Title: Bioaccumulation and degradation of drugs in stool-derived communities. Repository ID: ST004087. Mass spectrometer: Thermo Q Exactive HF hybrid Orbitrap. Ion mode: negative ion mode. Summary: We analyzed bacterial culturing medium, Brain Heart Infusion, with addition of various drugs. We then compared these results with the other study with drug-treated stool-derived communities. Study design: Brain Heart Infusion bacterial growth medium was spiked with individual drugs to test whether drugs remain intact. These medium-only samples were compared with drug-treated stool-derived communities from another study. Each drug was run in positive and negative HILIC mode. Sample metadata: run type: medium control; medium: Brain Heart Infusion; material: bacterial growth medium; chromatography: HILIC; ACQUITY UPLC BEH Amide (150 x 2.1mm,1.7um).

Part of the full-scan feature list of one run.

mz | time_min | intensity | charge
166.050 | 1.67 | 1.8e5 | -
177.076 | 1.67 | 1.7e5 | -
288.055 | 1.67 | 1.6e5 | -
222.937 | 1.67 | 1.6e5 | -
121.050 | 1.67 | 1.6e5 | -
122.060 | 1.67 | 1.5e5 | -
250.098 | 1.67 | 1.5e5 | -
279.070 | 1.67 | 1.4e5 | -
301.093 | 1.67 | 1.3e5 | -
173.056 | 1.67 | 1.2e5 | -
277.054 | 1.67 | 1.1e5 | -
271.082 | 1.67 | 1.5e6 | 1
331.176 | 1.67 | 1.1e6 | 1
157.027 | 1.67 | 4.3e5 | -
127.000 | 1.67 | 3.2e5 | -
204.981 | 1.67 | 3.0e5 | -
242.053 | 1.67 | 2.2e5 | -
347.099 | 1.67 | 2.2e5 | -
299.081 | 1.67 | 1.9e5 | -
92.995 | 1.67 | 1.7e5 | -
85.029 | 1.67 | 1.6e5 | -
149.042 | 1.67 | 1.6e5 | -
259.001 | 1.67 | 1.5e5 | -
188.986 | 1.67 | 1.4e5 | -
333.109 | 1.67 | 1.3e5 | -
138.985 | 1.67 | 1.2e5 | -
159.024 | 1.67 | 1.2e5 | -
239.997 | 1.67 | 1.1e5 | -
146.987 | 1.67 | 1.0e5 | -
274.950 | 1.67 | 9.5e4 | -
248.096 | 1.68 | 1.2e6 | -
314.088 | 1.68 | 6.5e5 | 1
132.867 | 1.68 | 4.8e5 | -
215.015 | 1.68 | 4.0e5 | -
438.098 | 1.68 | 3.5e5 | -
143.034 | 1.68 | 3.2e5 | -
335.044 | 1.68 | 2.7e5 | -
134.864 | 1.68 | 2.7e5 | -
208.061 | 1.68 | 2.1e5 | -
217.012 | 1.68 | 2.1e5 | -
419.110 | 1.68 | 1.9e5 | -
436.173 | 1.68 | 1.9e5 | -
185.012 | 1.68 | 1.4e5 | -
281.025 | 1.68 | 1.2e5 | -
136.862 | 1.68 | 1.2e5 | -
284.125 | 1.68 | 1.2e5 | -
321.018 | 1.68 | 1.1e5 | -
249.019 | 1.68 | 1.0e5 | -
324.073 | 1.69 | 8.0e5 | 1
203.997 | 1.69 | 4.8e5 | -
526.230 | 1.69 | 3.7e5 | -
187.941 | 1.69 | 2.7e5 | -
282.062 | 1.69 | 2.4e5 | -
181.071 | 1.69 | 1.8e5 | -
450.188 | 1.69 | 1.4e5 | -
355.114 | 1.69 | 1.2e5 | -
482.157 | 1.70 | 7.0e5 | -
230.022 | 1.70 | 6.1e5 | -
443.150 | 1.70 | 5.0e5 | -
94.029 | 1.70 | 4.2e5 | -
466.135 | 1.70 | 3.7e5 | 1
232.019 | 1.70 | 2.7e5 | -
289.068 | 1.70 | 2.3e5 | -
368.107 | 1.70 | 1.2e5 | -
338.088 | 1.70 | 9.7e4 | -
293.971 | 1.70 | 8.4e5 | 1
103.003 | 1.70 | 3.3e5 | -
243.062 | 1.70 | 2.5e5 | -
232.931 | 1.70 | 2.2e5 | -
301.002 | 1.70 | 2.0e5 | -
122.975 | 1.70 | 1.7e5 | -
334.060 | 1.70 | 1.5e5 | -
372.076 | 1.70 | 1.4e5 | -
472.238 | 1.70 | 1.4e5 | -
362.089 | 1.70 | 1.2e5 | -
249.100 | 1.70 | 1.2e5 | -
267.010 | 1.70 | 1.2e5 | -
381.019 | 1.70 | 1.2e5 | -
374.092 | 1.70 | 1.1e5 | -
340.045 | 1.70 | 1.1e5 | -
236.999 | 1.70 | 9.8e4 | -
677.212 | 1.71 | 3.7e5 | 1
444.206 | 1.71 | 1.7e5 | -
66.658 | 1.71 | 1.6e5 | -
438.115 | 1.71 | 1.5e5 | -
188.002 | 1.71 | 1.1e5 | -
215.009 | 1.71 | 1.0e5 | -
427.041 | 1.71 | 9.8e4 | -
231.932 | 1.72 | 1.4e6 | -
396.080 | 1.72 | 9.9e5 | 1
262.987 | 1.72 | 8.9e5 | -
93.033 | 1.72 | 6.6e5 | -
380.980 | 1.72 | 4.7e5 | 1
135.970 | 1.72 | 3.8e5 | -
148.040 | 1.72 | 3.5e5 | -
307.050 | 1.72 | 2.6e5 | -
334.974 | 1.72 | 2.5e5 | -
304.086 | 1.72 | 2.1e5 | -
342.119 | 1.72 | 1.9e5 | -
299.016 | 1.72 | 1.5e5 | -
